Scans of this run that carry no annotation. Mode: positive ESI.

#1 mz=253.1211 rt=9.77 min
[105.0331:5]
[175.0746:89]
[207.0796:10]
[220.0874:4]
[235.1107:100]
[253.1210:77]

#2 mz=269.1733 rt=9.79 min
[95.0851:7]
[107.0852:6]
[109.1007:19]
[111.0801:4]
[125.0955:5]
[135.0798:12]
[137.0956:10]
[139.0748:12]
[149.1319:14]
[151.1475:12]
[167.1421:6]
[173.1317:4]
[175.1475:4]
[187.1799:7]
[191.1419:10]
[193.1578:8]
[195.1371:100]
[237.1482:5]
[251.1991:5]
[269.1735:16]

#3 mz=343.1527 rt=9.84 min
[81.0697:20]
[95.0155:14]
[95.0852:26]
[109.1008:12]
[119.0849:9]
[121.1006:27]
[123.0798:9]
[135.1163:8]
[173.0959:11]
[211.1117:9]
[215.1063:28]
[225.0716:10]
[239.0872:22]
[255.0634:13]
[265.1571:12]
[267.1196:9]
[269.1147:9]
[283.1311:13]
[283.1674:12]
[297.1836:10]
[307.1304:28]
[307.1645:9]
[311.1626:13]
[325.1418:100]
[325.1783:30]
[325.2162:23]
[326.1306:8]
[343.1564:83]

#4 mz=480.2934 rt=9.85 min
[95.0852:18]
[97.0643:21]
[107.0487:17]
[107.0850:13]
[109.1004:13]
[111.1163:61]
[121.1005:12]
[123.1159:11]
[133.1004:13]
[135.1164:16]
[137.0956:16]
[173.1315:12]
[174.1266:13]
[217.1580:15]
[219.1733:14]
[247.1684:18]
[285.1833:21]
[289.1420:14]
[303.1942:36]
[313.1791:13]
[365.2460:22]
[383.2570:24]
[399.2531:21]
[409.2344:30]
[417.2679:14]
[427.2454:100]
[445.2570:64]
[480.2968:17]

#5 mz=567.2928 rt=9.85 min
[81.0698:5]
[83.0485:4]
[93.0696:5]
[95.0851:5]
[105.0330:100]
[105.0693:6]
[107.0851:5]
[109.0643:12]
[109.1009:7]
[111.1164:5]
[119.0850:6]
[121.1007:5]
[123.0800:7]
[133.1004:14]
[135.0797:6]
[135.1152:10]
[137.0959:4]
[147.1159:6]
[173.0956:4]
[189.1264:6]
[191.1056:4]
[231.1371:4]
[249.1473:4]
[447.2488:6]
[485.2444:4]
[531.2724:7]
[549.2799:15]
[567.2933:45]

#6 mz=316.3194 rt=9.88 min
[85.1009:3]
[88.0754:12]
[106.0858:25]
[149.0592:1]
[150.0626:1]
[316.3196:100]

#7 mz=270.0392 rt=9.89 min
[91.0540:1]
[97.1008:1]
[103.0539:2]
[121.0102:3]
[135.0258:1]
[136.0211:2]
[165.9769:6]
[167.9931:1]
[175.1477:1]
[223.0438:3]
[236.0519:16]
[237.0594:4]
[270.0392:100]

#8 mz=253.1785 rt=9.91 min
[97.0280:7]
[123.0435:7]
[141.0539:42]
[179.1058:17]
[197.1163:100]
[253.1787:19]

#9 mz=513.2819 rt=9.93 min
[93.0696:35]
[95.0849:70]
[109.0641:50]
[109.1006:83]
[119.0851:60]
[123.0797:69]
[133.1007:100]
[145.1008:31]
[147.0797:53]
[147.1159:57]
[149.0954:32]
[151.1115:31]
[157.1009:54]
[159.1163:35]
[161.0957:64]
[163.1104:45]
[171.1164:75]
[173.0952:33]
[173.1315:36]
[175.1111:34]
[191.1060:60]
[203.1047:60]
[205.1214:61]
[213.1262:32]
[215.1424:35]
[229.1209:58]
[231.1371:35]
[495.2724:33]

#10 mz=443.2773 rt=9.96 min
[81.0697:25]
[95.0852:30]
[105.0330:37]
[107.0853:35]
[109.1006:30]
[119.0847:33]
[121.1005:29]
[131.0847:21]
[133.1004:28]
[135.0798:22]
[135.1164:22]
[145.1003:27]
[147.1163:19]
[157.1007:20]
[159.1161:23]
[161.0958:21]
[165.0538:28]
[173.0952:27]
[175.1108:34]
[189.0901:24]
[199.1474:23]
[207.1009:44]
[213.1265:24]
[215.1427:24]
[225.1095:34]
[425.2275:30]
[425.2697:26]
[443.2740:100]

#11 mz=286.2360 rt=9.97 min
[81.0697:7]
[83.0854:5]
[95.0851:13]
[109.1008:11]
[121.1007:9]
[135.1162:9]
[152.1428:6]
[191.1786:11]
[208.2052:16]
[209.1890:8]
[236.2001:6]
[254.2103:100]

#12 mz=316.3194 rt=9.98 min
[85.1009:2]
[88.0753:12]
[106.0857:22]
[298.3083:1]
[316.3194:100]

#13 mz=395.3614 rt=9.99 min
[81.0697:2]
[95.0853:2]
[107.0848:2]
[163.1476:2]
[180.1741:5]
[197.2003:53]
[198.1841:4]
[377.3512:38]
[395.3616:100]

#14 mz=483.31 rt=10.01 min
[81.0696:88]
[93.0696:48]
[95.0851:97]
[107.0852:62]
[109.0643:41]
[109.1005:83]
[119.0850:56]
[121.1006:100]
[123.0800:51]
[123.1165:39]
[133.1006:71]
[135.1162:42]
[137.0954:53]
[141.0904:49]
[145.1006:68]
[147.1162:57]
[151.1478:62]
[157.1005:41]
[159.1161:61]
[161.0951:53]
[163.1110:48]
[173.0955:41]
[173.1317:43]
[175.1474:54]
[189.1268:38]
[215.1423:46]
[217.1575:43]
[229.1219:38]

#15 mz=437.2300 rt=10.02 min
[81.0696:10]
[93.0695:11]
[95.0851:28]
[105.0330:57]
[105.0694:18]
[107.0851:10]
[109.0641:10]
[109.1005:11]
[119.0852:28]
[121.1004:27]
[123.0796:10]
[133.1005:21]
[135.0795:10]
[145.1010:19]
[147.1165:11]
[159.1158:9]
[171.1161:10]
[175.1113:9]
[183.1163:9]
[187.1108:9]
[199.1471:10]
[201.1275:8]
[215.1065:9]
[239.0692:21]
[251.1051:20]
[279.0995:12]
[297.1107:100]
[437.2258:100]

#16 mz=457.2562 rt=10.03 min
[81.0696:21]
[93.0696:18]
[95.0852:28]
[105.0698:17]
[107.0852:16]
[109.1006:25]
[119.0850:25]
[121.1007:26]
[131.0850:15]
[133.1007:22]
[145.1006:22]
[147.1163:16]
[159.1161:19]
[161.0954:17]
[173.0955:15]
[173.1321:17]
[175.1114:19]
[189.0905:17]
[197.1312:16]
[201.1269:19]
[213.1268:18]
[215.1423:18]
[225.1275:24]
[369.2408:17]
[379.2253:24]
[397.2362:44]
[439.2441:22]
[457.2555:100]

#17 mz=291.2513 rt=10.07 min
[85.1009:100]
[89.0594:91]
[107.0699:6]
[133.0853:20]
[151.0958:51]

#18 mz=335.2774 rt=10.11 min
[83.0853:7]
[85.1009:55]
[89.0594:100]
[107.0698:8]
[133.0853:48]
[151.0959:8]
[177.1115:8]
[195.1218:44]
[335.2772:11]

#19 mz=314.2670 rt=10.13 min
[81.0697:29]
[83.0853:30]
[85.0645:60]
[93.0695:14]
[95.0851:62]
[97.0645:12]
[97.1008:34]
[107.0850:12]
[109.1007:41]
[111.0800:15]
[119.0851:14]
[121.1006:21]
[133.1006:16]
[135.1162:18]
[147.1162:9]
[175.1474:59]
[177.1630:45]
[193.1578:37]
[195.1734:35]
[210.1843:28]
[211.1682:14]
[212.2000:45]
[213.1839:12]
[228.1949:55]
[242.2104:14]
[296.2567:21]
[297.2407:100]
[314.2686:45]

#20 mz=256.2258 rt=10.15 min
[79.0539:5]
[81.0697:76]
[83.0853:45]
[93.0693:16]
[95.0851:100]
[97.1007:74]
[105.0692:13]
[107.0849:18]
[109.1007:56]
[111.1163:33]
[119.0851:16]
[121.1007:47]
[123.1162:35]
[125.0952:12]
[133.1004:27]
[135.1163:16]
[137.0957:10]
[137.1320:17]
[139.1111:25]
[147.1163:34]
[151.1112:16]
[161.1317:15]
[165.1268:12]
[179.1781:10]
[203.1787:74]
[221.1896:34]
[239.1997:16]
[256.2252:40]

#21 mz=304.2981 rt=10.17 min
[91.0538:47]
[212.2363:27]
[304.2981:100]

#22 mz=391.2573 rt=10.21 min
[94.0283:90]
[95.0851:39]
[107.0850:22]
[109.1007:27]
[121.1007:57]
[123.0797:32]
[135.1160:25]
[137.0955:31]
[149.0227:43]
[149.1318:21]
[159.1160:29]
[177.1269:22]
[187.1477:28]
[188.1427:34]
[205.1578:50]
[215.1422:39]
[233.1526:52]
[250.1793:41]
[268.1895:36]
[271.1677:23]
[289.1781:54]
[306.2048:30]
[307.1872:25]
[324.2145:35]
[356.2205:31]
[373.2455:35]
[374.2313:63]
[391.2623:100]

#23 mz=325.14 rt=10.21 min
[167.0848:31]
[179.0850:4]
[195.0794:32]
[205.0645:5]
[209.1159:17]
[223.0745:86]
[233.0590:16]
[237.1109:15]
[251.0690:100]
[279.1000:14]

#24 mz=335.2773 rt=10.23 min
[85.1009:32]
[89.0594:100]
[107.0700:8]
[133.0854:44]
[151.0955:7]
[177.1112:8]
[195.1219:34]

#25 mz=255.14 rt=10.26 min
[130.1583:100]
[156.1376:11]

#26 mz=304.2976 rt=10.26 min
[91.0538:45]
[212.2362:25]
[304.2980:100]

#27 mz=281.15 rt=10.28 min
[175.0747:100]
[235.1110:6]
[248.1184:4]
[263.1419:93]
[281.1522:54]

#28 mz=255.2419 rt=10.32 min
[130.1584:100]
[156.1377:11]
[255.2418:41]

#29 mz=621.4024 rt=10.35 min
[198.1266:13]
[352.1869:4]
[368.2206:15]
[408.2513:8]
[509.2769:16]
[565.3398:100]
[621.4092:10]

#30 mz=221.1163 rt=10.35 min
[119.0849:9]
[133.1004:8]
[137.0590:15]
[147.1163:10]
[161.0954:100]
[161.1318:7]
[165.0540:77]
[165.0902:9]
[175.1111:25]
[179.1058:52]
[203.1057:23]
[221.1160:73]

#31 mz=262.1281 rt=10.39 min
[116.0523:52]
[172.1146:100]
[262.1277:25]

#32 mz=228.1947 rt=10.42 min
[81.0697:43]
[83.0853:37]
[85.0646:7]
[93.0695:11]
[95.0851:100]
[97.0644:10]
[97.1007:25]
[105.0697:6]
[107.0851:8]
[109.1007:63]
[111.0798:10]
[116.9510:9]
[117.9590:6]
[119.0849:15]
[121.1008:7]
[123.1161:10]
[133.1006:21]
[134.9615:5]
[135.1162:7]
[137.0954:9]
[147.1161:12]
[149.1322:8]
[151.1474:14]
[163.9641:13]
[175.1474:75]
[193.1578:31]
[211.1684:9]
[228.1951:13]

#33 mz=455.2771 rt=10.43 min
[81.0698:10]
[89.0594:8]
[95.0851:8]
[105.0695:14]
[107.0850:11]
[109.1007:10]
[119.0851:22]
[121.1007:10]
[131.0850:12]
[135.1162:7]
[137.0958:15]
[145.1005:100]
[147.1162:9]
[153.0537:10]
[157.1006:19]
[159.1162:26]
[167.0697:22]
[173.1322:8]
[185.0802:27]
[191.1057:7]
[199.1476:11]
[201.1626:29]
[205.0851:10]
[209.1144:13]
[219.1006:12]
[223.0954:32]
[237.1109:66]
[437.2668:10]

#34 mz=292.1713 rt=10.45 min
[156.1375:50]
[233.1888:42]
[249.1842:12]
[250.1870:100]
[260.1040:4]

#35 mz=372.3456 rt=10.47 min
[81.0697:56]
[83.0853:80]
[85.1010:13]
[91.0572:62]
[95.0851:66]
[97.1008:100]
[109.1008:43]
[111.1163:53]
[121.1006:25]
[123.1163:31]
[125.1319:20]
[133.1005:19]
[135.1162:25]
[137.1319:19]
[147.1161:22]
[149.1320:17]
[161.1319:15]
[175.1470:18]
[189.1632:13]
[285.0078:17]
[286.0084:47]
[301.2875:28]
[319.2978:54]
[336.3253:14]
[337.3078:16]
[354.3353:34]
[355.3193:27]
[356.0689:35]

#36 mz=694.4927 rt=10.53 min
[327.0749:11]
[383.1390:38]
[439.2010:57]
[495.2634:100]
[551.3250:51]
[607.3885:54]
[663.4523:40]

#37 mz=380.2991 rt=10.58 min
[83.0853:5]
[85.1009:22]
[89.0594:5]
[117.0541:100]
[163.0958:6]
[223.1167:21]

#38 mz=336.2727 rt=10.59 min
[83.0853:5]
[85.1009:26]
[89.0594:10]
[107.0698:5]
[117.0541:100]
[151.0959:10]
[179.0907:29]
[319.2470:9]

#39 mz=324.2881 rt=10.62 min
[79.0540:8]
[81.0697:72]
[83.0852:14]
[93.0696:10]
[95.0851:78]
[97.1008:9]
[105.0695:31]
[107.0852:10]
[109.1007:56]
[119.0851:6]
[121.1007:13]
[123.1163:34]
[127.1111:18]
[134.0673:5]
[135.1160:14]
[137.1320:10]
[147.1163:22]
[149.1317:6]
[151.1476:6]
[163.1473:6]
[165.1265:7]
[173.1322:8]
[181.1580:6]
[271.2405:8]
[289.2506:17]
[292.1402:9]
[307.2613:100]
[324.2876:19]

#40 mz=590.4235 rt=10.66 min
[85.1009:26]
[87.0437:14]
[89.0594:100]
[121.0642:30]
[131.0699:7]
[133.0853:78]
[135.0801:7]
[147.0797:17]
[149.0955:13]
[163.1107:6]
[165.0903:19]
[177.1115:20]
[209.1159:8]
[247.2046:28]
[273.2204:4]
[291.2301:44]
[335.2570:6]
[447.2575:9]
[573.3994:14]

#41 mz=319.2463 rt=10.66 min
[85.1009:19]
[87.0438:6]
[89.0595:11]
[107.0697:5]
[117.0541:100]
[123.0799:6]
[151.0961:4]
[179.0906:8]

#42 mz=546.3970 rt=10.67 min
[85.1009:20]
[87.0439:9]
[89.0594:100]
[93.0694:7]
[119.0851:5]
[121.0644:33]
[133.0853:69]
[135.0798:7]
[147.0799:11]
[147.1163:5]
[149.0958:9]
[163.1114:7]
[165.0904:26]
[175.1112:4]
[177.1118:18]
[191.1058:4]
[209.1160:13]
[217.1580:6]
[247.2047:25]
[291.2305:33]
[315.1786:5]
[335.2571:9]
[403.2318:18]
[529.3723:18]

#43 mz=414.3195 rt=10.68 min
[85.1009:19]
[89.0594:48]
[93.0695:8]
[121.0642:67]
[133.0853:23]
[147.0798:6]
[165.0903:43]
[177.1115:6]
[183.1008:4]
[209.1163:12]
[247.2047:6]
[271.1526:100]
[291.2303:5]
[397.2932:7]

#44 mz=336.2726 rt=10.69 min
[85.1009:14]
[87.0438:5]
[89.0594:6]
[107.0698:5]
[117.0541:100]
[119.0697:4]
[151.0958:5]
[179.0906:32]

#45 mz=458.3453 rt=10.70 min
[85.1009:24]
[89.0594:85]
[93.0695:10]
[121.0642:81]
[133.0853:62]
[135.0797:5]
[147.0797:13]
[149.0955:8]
[163.1108:4]
[165.0903:52]
[177.1116:12]
[209.1163:22]
[227.1269:6]
[247.2044:18]
[271.1518:5]
[291.2303:27]
[315.1786:100]
[441.3191:30]

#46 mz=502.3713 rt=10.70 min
[85.1009:19]
[87.0438:8]
[89.0593:100]
[91.0539:7]
[93.0694:13]
[95.0850:9]
[105.0695:6]
[107.0851:8]
[119.0850:6]
[121.0642:64]
[121.1005:8]
[133.0853:69]
[135.0797:9]
[135.1165:6]
[147.0795:19]
[149.0958:17]
[163.1112:6]
[165.0903:44]
[174.1274:10]
[175.1110:6]
[177.1115:21]
[209.1152:14]
[217.1577:8]
[247.2041:17]
[291.2305:40]
[359.2048:47]
[447.3446:7]
[485.3459:27]

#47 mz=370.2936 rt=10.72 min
[85.1009:23]
[88.0755:6]
[89.0594:30]
[93.0695:11]
[95.0851:4]
[121.0642:74]
[133.0854:22]
[139.0747:7]
[147.0798:5]
[165.0903:57]
[209.1163:4]
[227.1269:100]
[353.3038:5]

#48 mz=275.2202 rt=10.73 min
[85.1009:38]
[103.0385:50]
[117.0541:100]
[135.0645:38]
[246.1026:5]

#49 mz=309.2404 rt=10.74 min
[79.0539:7]
[81.0697:24]
[83.0853:11]
[85.1008:7]
[91.0540:10]
[93.0695:21]
[95.0485:9]
[95.0850:26]
[105.0694:11]
[107.0851:18]
[109.1006:17]
[111.0800:11]
[119.0848:10]
[121.1008:15]
[123.1159:8]
[133.1004:15]
[135.1161:13]
[147.1163:11]
[149.1316:12]
[151.1106:8]
[161.1318:10]
[165.1269:14]
[175.1474:10]
[179.1418:8]
[231.2088:8]
[249.2201:24]
[259.2040:9]
[277.2148:100]

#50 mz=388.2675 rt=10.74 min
[79.0541:8]
[81.0696:25]
[83.0853:12]
[91.0539:8]
[93.0696:13]
[95.0851:45]
[97.1007:13]
[105.0696:8]
[107.0850:18]
[109.1007:39]
[119.0849:16]
[121.1008:20]
[123.1163:28]
[133.1004:23]
[135.1161:18]
[137.0956:9]
[147.1162:11]
[149.1320:11]
[151.1112:9]
[161.1314:8]
[179.1788:20]
[189.1629:79]
[205.1938:11]
[207.1734:100]
[225.1838:26]
[233.1900:8]
[251.1992:27]
[311.2222:9]

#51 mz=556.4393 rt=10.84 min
[85.1009:17]
[87.0439:5]
[89.0594:100]
[97.1009:5]
[117.0903:7]
[131.0697:5]
[133.0854:55]
[177.1115:16]
[257.2458:7]
[289.1318:5]
[371.2258:4]
[539.4131:8]

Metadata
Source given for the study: environmental samples
Acquired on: Q Exactive
Preparation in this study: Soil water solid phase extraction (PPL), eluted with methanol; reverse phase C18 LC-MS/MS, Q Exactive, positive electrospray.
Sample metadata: extract: solid phase extraction (PPL), methanol; method: C18 reverse phase, positive mode, Q Exactive; setting: Amazon rain-forest soil; material: soil dissolved organic matter
Project: Soil DOM
